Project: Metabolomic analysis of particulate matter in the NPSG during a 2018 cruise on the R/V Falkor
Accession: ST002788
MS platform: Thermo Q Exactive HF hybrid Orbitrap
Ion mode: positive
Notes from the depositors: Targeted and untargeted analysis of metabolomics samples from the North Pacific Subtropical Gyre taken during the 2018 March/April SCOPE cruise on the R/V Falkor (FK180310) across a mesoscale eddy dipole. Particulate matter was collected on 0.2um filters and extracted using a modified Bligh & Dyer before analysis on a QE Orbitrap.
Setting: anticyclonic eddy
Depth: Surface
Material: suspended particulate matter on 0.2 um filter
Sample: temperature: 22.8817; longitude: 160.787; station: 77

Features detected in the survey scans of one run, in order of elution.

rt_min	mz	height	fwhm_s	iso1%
0.12	86.061	3.3e5	8	-
0.12	140.082	3.2e5	5	-
0.12	93.022	2.5e5	16	-
0.12	68.050	1.9e5	3	-
0.12	95.061	1.8e5	11	-
0.13	605.793	3.4e5	4	-
0.13	110.072	3.4e5	5	-
0.13	393.865	3.2e5	4	-
0.13	455.865	3.0e5	4	-
0.13	163.098	2.6e5	4	-
0.13	440.840	2.5e5	5	-
0.13	413.860	2.5e5	4	-
0.13	724.818	2.3e5	4	-
0.13	125.082	2.3e5	143	-
0.13	125.071	2.2e5	145	-
0.13	398.841	2.1e5	7	-
0.13	586.821	1.9e5	5	-
0.13	591.358	1.8e5	4	-
0.13	226.905	1.7e5	18	-
0.13	360.878	1.7e5	6	-
0.13	166.098	1.7e5	8	-
0.13	224.913	1.3e5	8	-
0.15	550.838	3.5e5	4	-
0.15	561.830	3.2e5	4	-
0.15	418.856	3.2e5	6	-
0.15	348.238	3.0e5	54	-
0.15	568.786	2.8e5	5	-
0.15	312.892	2.7e5	22	-
0.15	502.838	2.7e5	5	-
0.15	633.350	2.7e5	3	-
0.15	480.858	2.5e5	9	-
0.15	801.315	2.4e5	3	127
0.15	542.858	2.3e5	8	-
0.15	519.838	2.3e5	5	-
0.15	602.350	2.2e5	3	-
0.15	332.869	2.2e5	14	-
0.15	396.874	2.1e5	19	-
0.15	770.314	2.0e5	4	-
0.15	648.822	1.9e5	5	-
0.15	564.840	1.8e5	5	-
0.15	651.826	1.8e5	5	-
0.15	294.874	1.7e5	18	-
0.15	598.844	1.4e5	4	-
0.15	82.538	1.1e5	11	-
0.16	146.926	3.3e5	39	-
0.16	294.191	3.2e5	55	-
0.16	383.400	2.3e5	5	-
0.16	60.045	2.3e5	9	-
0.16	228.910	1.1e5	26	-
0.18	308.207	2.2e5	43	-
0.18	164.921	1.6e5	43	-
0.18	162.929	1.1e5	138	-
0.18	270.885	9.0e4	42	-
0.18	213.149	8.8e4	4	-
0.18	374.857	7.7e4	11	-
0.18	284.197	7.7e4	7	-
0.18	215.164	7.5e4	5	-
0.18	258.134	7.1e4	15	-
0.19	102.092	2.3e5	488	-
0.19	318.228	2.1e5	55	-
0.19	366.249	1.4e5	41	-
0.19	410.275	1.1e5	26	-
0.19	374.254	9.7e4	41	-
0.19	406.280	9.7e4	53	-
0.19	264.181	8.1e4	15	-
0.19	248.186	6.2e4	6	-
0.21	87.056	1.0e5	16	-
0.21	362.254	7.9e4	58	-
0.21	358.222	7.4e4	6	-
0.21	300.217	6.1e4	7	-
0.22	288.181	1.9e5	429	-
0.24	169.980	2.7e5	37	-
0.24	196.133	1.1e5	400	-
0.24	98.061	7.2e4	7	-
0.25	320.207	3.5e5	119	-
0.25	362.217	3.4e5	119	-
0.25	290.196	3.2e5	59	-
0.25	94.066	3.2e5	20	-
0.25	316.212	2.3e5	53	-
0.25	464.845	1.9e5	44	-
0.25	106.972	1.0e5	53	-
0.25	253.924	8.4e4	6	-
0.25	280.264	6.3e4	7	-
0.27	346.222	2.8e5	62	-
0.27	376.233	2.5e5	118	-
0.27	304.212	1.5e5	75	-
0.27	128.576	1.4e5	24	-
0.27	422.275	1.3e5	55	-
0.27	129.333	1.3e5	24	-
0.27	192.102	8.5e4	22	-
0.27	280.176	8.3e4	7	-
0.27	388.233	8.2e4	75	-
0.27	478.302	7.8e4	10	-
0.27	400.916	7.2e4	33	-
0.27	313.126	6.7e4	6	-
0.27	438.834	6.4e4	6	-
0.27	339.142	5.9e4	15	-
0.27	732.804	5.1e4	5	-
0.29	448.291	9.3e4	42	-
0.29	262.201	6.4e4	12	-
0.29	171.065	6.2e4	18	-
0.29	218.139	6.0e4	7	-
0.29	285.169	5.8e4	7	-
0.30	80.948	1.7e5	31	-
0.30	224.913	8.5e4	25	-
0.31	136.076	1.8e5	26	-
0.31	108.081	1.7e5	36	-
0.31	95.025	1.6e5	527	-
0.31	398.994	1.3e5	52	-
0.31	350.254	9.1e4	17	-
0.31	186.912	8.9e4	33	-
0.31	101.080	8.0e4	324	-
0.33	408.259	2.9e5	53	-
0.33	420.259	1.9e5	54	-
0.33	292.212	1.7e5	44	-
0.33	406.244	1.6e5	56	-
0.33	149.014	1.3e5	52	-
0.33	327.142	1.2e5	116	-
0.33	357.967	9.3e4	14	-
0.33	363.221	8.2e4	47	-
0.33	353.236	8.1e4	38	-
0.33	151.012	7.7e4	9	-
0.33	418.280	7.0e4	8	-
0.33	462.306	6.6e4	21	-
0.33	129.091	6.1e4	15	-
0.33	390.212	6.1e4	7	-
0.33	167.143	6.0e4	7	-
0.33	226.144	5.9e4	11	-
0.34	268.894	1.2e5	52	-
0.34	387.200	7.6e4	31	-
0.34	276.217	7.3e4	19	-
0.34	195.102	6.5e4	14	-
0.34	655.832	5.7e4	7	-
0.34	119.090	5.3e4	11	-
0.34	226.107	5.2e4	10	-
0.36	450.270	8.1e4	18	-
0.36	346.186	7.8e4	74	-
0.36	321.210	6.7e4	40	-
0.36	101.108	6.7e4	40	-
0.36	374.217	6.5e4	10	-
0.36	224.128	6.5e4	7	-
0.38	390.249	1.9e5	57	-
0.38	464.286	9.3e4	51	-
0.38	358.223	7.8e4	4	-
0.38	293.136	7.0e4	72	-
0.38	122.072	5.1e4	8	-
0.40	150.091	1.2e5	463	-
0.40	334.944	1.2e5	75	-
0.40	293.909	9.0e4	56	-
0.40	347.226	5.3e4	10	-
0.40	153.102	4.8e4	9	-
0.42	194.118	1.7e5	99	-
0.42	227.937	1.1e5	56	-
0.42	400.993	7.4e4	7	-
0.42	383.205	7.0e4	9	-
0.42	114.559	6.4e4	10	-
0.42	425.868	5.0e4	7	-
0.45	82.538	6.7e4	6	-
0.45	319.895	6.7e4	22	-
0.45	136.087	5.6e4	7	-
0.45	126.092	5.5e4	9	-
0.48	436.255	1.2e5	64	-
0.48	90.092	7.6e4	98	-
0.48	570.808	7.1e4	28	-
0.48	287.148	6.9e4	12	-
0.48	374.857	5.6e4	19	-
0.50	310.878	7.3e4	15	-
0.51	157.170	7.2e4	37	-
0.51	410.239	6.6e4	6	-
0.51	549.869	6.4e4	10	-
0.51	332.901	6.3e4	14	-
0.51	384.978	6.1e4	14	-
0.51	247.167	6.0e4	18	-
0.51	315.180	5.4e4	13	-
0.51	411.989	5.3e4	5	-
0.53	228.934	9.9e4	60	-
0.53	138.055	6.1e4	27	-
0.53	760.793	5.8e4	11	-
0.54	300.217	6.4e4	16	-
0.54	93.041	5.6e4	9	-
0.54	216.160	5.1e4	8	-
0.56	294.952	2.1e5	99	-
0.56	383.400	7.4e4	45	-
0.56	350.254	6.9e4	17	-
0.56	568.785	6.0e4	5	-
0.56	227.365	5.4e4	12	-
0.60	394.244	1.2e5	61	-
0.60	466.301	6.6e4	21	-
0.60	196.097	6.0e4	13	-
0.60	82.538	5.5e4	8	-
0.60	359.881	5.4e4	10	-
0.62	192.102	6.5e4	7	-
0.62	446.275	5.6e4	9	-
0.62	372.238	5.0e4	8	-
0.62	119.090	4.6e4	6	-
0.63	188.942	1.5e5	96	-
0.63	318.028	6.3e4	24	-
0.63	284.197	5.3e4	5	-
0.65	225.123	7.0e4	33	-
0.66	294.906	1.0e5	40	-
0.66	322.222	7.2e4	37	-
0.66	306.228	7.2e4	27	-
0.66	307.194	6.6e4	10	-
0.66	367.173	6.2e4	8	-
0.66	432.296	5.5e4	18	-
0.66	152.082	5.4e4	12	-
0.66	332.170	5.2e4	18	-
0.66	117.103	4.7e4	10	-
0.68	313.996	1.2e5	96	-
0.68	104.009	1.2e5	50	-
0.68	280.176	6.3e4	6	-
0.68	397.184	6.0e4	24	-
0.68	400.992	5.8e4	13	-
0.68	323.147	5.4e4	5	-
0.70	358.222	6.6e4	27	-
0.70	339.142	6.3e4	85	-
0.70	231.060	5.6e4	7	-
0.71	105.043	2.3e5	39	-
0.71	122.072	5.9e4	10	-
0.71	113.071	5.1e4	12	-
0.73	357.152	6.8e4	85	-
0.73	355.173	6.2e4	8	-
0.73	427.231	4.5e4	13	-
0.74	398.873	1.7e5	54	-
0.74	149.117	1.2e5	73	-
0.74	411.989	5.7e4	9	-
0.76	335.978	6.6e4	52	-
0.76	306.155	5.3e4	16	-
0.77	191.029	7.5e4	90	-
0.77	570.808	5.3e4	9	-
0.77	319.195	5.1e4	5	-
0.79	281.137	5.9e4	6	-
0.80	300.217	5.0e4	5	-
0.82	448.254	5.4e4	8	-
0.82	309.169	5.0e4	7	-
0.87	118.123	5.4e4	33	-
0.88	385.184	9.0e4	120	-
0.88	167.154	7.2e4	292	-
0.88	152.082	7.0e4	69	-
0.88	73.077	6.3e4	7	-
0.88	198.113	4.3e4	5	-
0.90	434.239	5.6e4	9	-
0.91	137.107	5.7e4	26	-
0.91	353.236	5.1e4	8	-
0.93	283.283	6.0e4	73	-
0.93	185.154	6.0e4	16	-
0.93	381.231	5.1e4	6	-
0.94	287.089	6.0e4	54	-
0.94	83.050	5.4e4	10	-
0.94	658.774	4.3e4	4	-
0.96	268.155	5.6e4	12	-
0.96	240.123	4.9e4	8	-
0.97	82.538	8.7e4	64	-
0.97	410.239	6.2e4	80	-
0.99	137.060	5.3e4	8	-
0.99	202.108	4.9e4	10	-
1.00	161.999	7.9e4	148	-
1.00	113.071	6.1e4	8	-
1.00	339.179	5.8e4	15	-
1.00	222.149	5.6e4	50	-
1.00	332.171	5.3e4	13	-
1.00	172.116	5.3e4	26	-
1.00	321.211	4.9e4	13	-
1.00	75.100	4.4e4	12	-
1.02	226.107	6.2e4	11	-
1.02	225.123	5.9e4	43	-
1.03	309.169	5.4e4	7	-
1.08	127.112	5.6e4	20	-
1.08	271.190	4.3e4	7	-
1.08	335.189	4.2e4	6	-
1.09	117.103	6.1e4	17	-
1.09	323.147	5.3e4	22	-
1.09	294.906	5.0e4	14	-
1.09	385.221	4.9e4	7	-
1.09	350.254	4.5e4	7	-
1.09	318.155	4.1e4	6	-
1.13	376.197	5.3e4	45	-
1.13	427.231	5.1e4	21	-
1.13	306.228	4.4e4	9	-
1.14	432.259	5.5e4	18	-
1.14	448.255	4.8e4	6	-
1.19	318.028	4.7e4	16	-
1.20	315.142	5.7e4	55	-
1.20	259.118	4.7e4	6	-
1.20	149.060	4.1e4	9	-
1.25	122.071	6.3e4	69	-
1.26	322.223	4.0e4	5	-
1.28	183.113	4.9e4	16	-
1.28	319.195	4.6e4	26	-
1.28	309.168	4.5e4	7	-
1.28	383.400	4.4e4	8	-
1.29	292.139	6.1e4	21	-
1.29	228.131	5.6e4	16	-
1.29	268.154	4.9e4	5	-
1.29	434.239	4.8e4	30	-
1.29	299.185	4.4e4	11	-
1.29	317.159	3.9e4	9	-
1.31	226.107	5.9e4	42	-
1.31	102.128	4.7e4	11	-
1.31	464.286	3.9e4	10	-
1.32	332.243	5.4e4	22	-
1.32	336.326	4.8e4	23	-
1.32	318.155	4.7e4	7	-
1.32	101.071	4.7e4	6	-
1.32	143.107	4.6e4	25	-
1.32	278.211	4.6e4	6	-
1.34	281.137	5.8e4	21	-
1.34	367.173	5.5e4	50	-
1.34	216.123	5.1e4	33	-
1.34	126.092	5.0e4	28	-
1.36	96.958	5.2e4	43	-
1.36	96.089	4.8e4	13	-
1.36	381.231	4.2e4	6	-
1.36	244.191	4.0e4	13	-
1.36	151.098	3.9e4	5	-
1.37	294.155	5.0e4	11	-
1.40	137.107	5.1e4	8	-
1.40	381.189	4.8e4	14	-
1.40	240.123	4.4e4	11	-
1.42	355.174	5.0e4	37	-
1.42	448.254	4.7e4	30	-
1.43	227.212	6.9e4	74	-
1.43	93.041	6.7e4	28	-
1.43	383.205	6.6e4	90	-
1.43	247.167	6.1e4	61	-
1.43	271.191	5.6e4	11	-
1.43	265.143	5.4e4	6	-
1.43	207.102	5.0e4	17	-
1.43	331.175	4.7e4	26	-
1.45	271.115	1.8e5	381	-
1.45	275.149	5.2e4	24	-
1.45	363.221	5.0e4	10	-
1.45	83.086	4.5e4	9	-
1.45	172.116	4.4e4	9	-
1.45	142.123	4.2e4	26	-
1.45	448.291	4.1e4	16	-
1.46	139.086	5.6e4	40	-
1.46	358.222	5.4e4	30	-
1.46	385.221	4.6e4	14	-
1.46	322.222	4.1e4	8	-
1.48	173.117	5.1e4	10	-
1.49	140.107	5.4e4	30	-
1.49	335.190	5.0e4	18	-
1.49	118.123	4.7e4	9	-
1.49	268.155	4.7e4	14	-
1.53	141.055	5.4e4	9	-
1.54	147.984	4.5e4	16	-
1.56	353.157	8.9e4	16	-
1.56	415.212	8.1e4	9	-
1.56	432.238	7.0e4	9	-
1.57	309.131	9.1e4	17	-
1.57	183.113	5.1e4	9	-
1.59	99.092	4.1e4	4	-
1.60	227.937	5.0e4	10	-
1.60	388.233	4.9e4	11	-
1.62	231.116	1.0e5	27	-
1.62	339.179	4.8e4	6	-
1.63	259.148	9.6e4	6	-
1.63	158.027	9.3e4	15	-
1.63	368.243	8.3e4	6	-
1.63	318.112	7.1e4	4	-
1.63	253.180	6.4e4	77	-
1.63	173.081	6.2e4	19	-
1.63	317.160	4.2e4	5	-
1.65	280.176	1.8e5	8	-
1.65	255.159	1.7e5	86	-
1.65	228.196	1.6e5	28	-
1.65	227.104	1.4e5	7	-
1.65	263.149	8.2e4	6	-
1.65	137.060	6.3e4	35	-
1.65	141.001	6.2e4	10	-
1.65	295.190	6.0e4	55	-
1.67	236.149	1.5e5	7	-
1.67	211.109	1.3e5	5	-
1.67	219.123	1.0e5	7	-
1.67	239.164	7.7e4	86	-
1.67	255.073	6.9e4	4	-
1.67	228.934	4.7e4	13	-
1.67	434.276	4.5e4	6	-
1.68	221.154	5.7e4	26	-
1.68	398.994	5.5e4	12	-
1.68	137.133	5.0e4	8	-
1.68	355.174	4.9e4	11	-
1.68	273.170	4.9e4	18	-
1.70	113.071	1.0e5	8	-
1.70	323.147	4.8e4	11	-
1.70	137.107	4.5e4	12	-
1.71	163.133	1.1e5	7	-
1.71	149.060	9.3e4	9	-
1.71	272.170	6.8e4	6	-
1.71	309.168	5.9e4	32	-
1.71	194.085	5.5e4	50	-
1.71	331.176	5.0e4	7	-
1.73	520.333	3.3e5	7	-
1.73	564.359	1.4e5	8	-
1.73	270.206	1.0e5	6	-
1.73	209.154	8.2e4	443	-
1.73	506.299	7.0e4	5	-
1.73	220.133	6.7e4	5	-
1.73	243.159	5.3e4	13	-
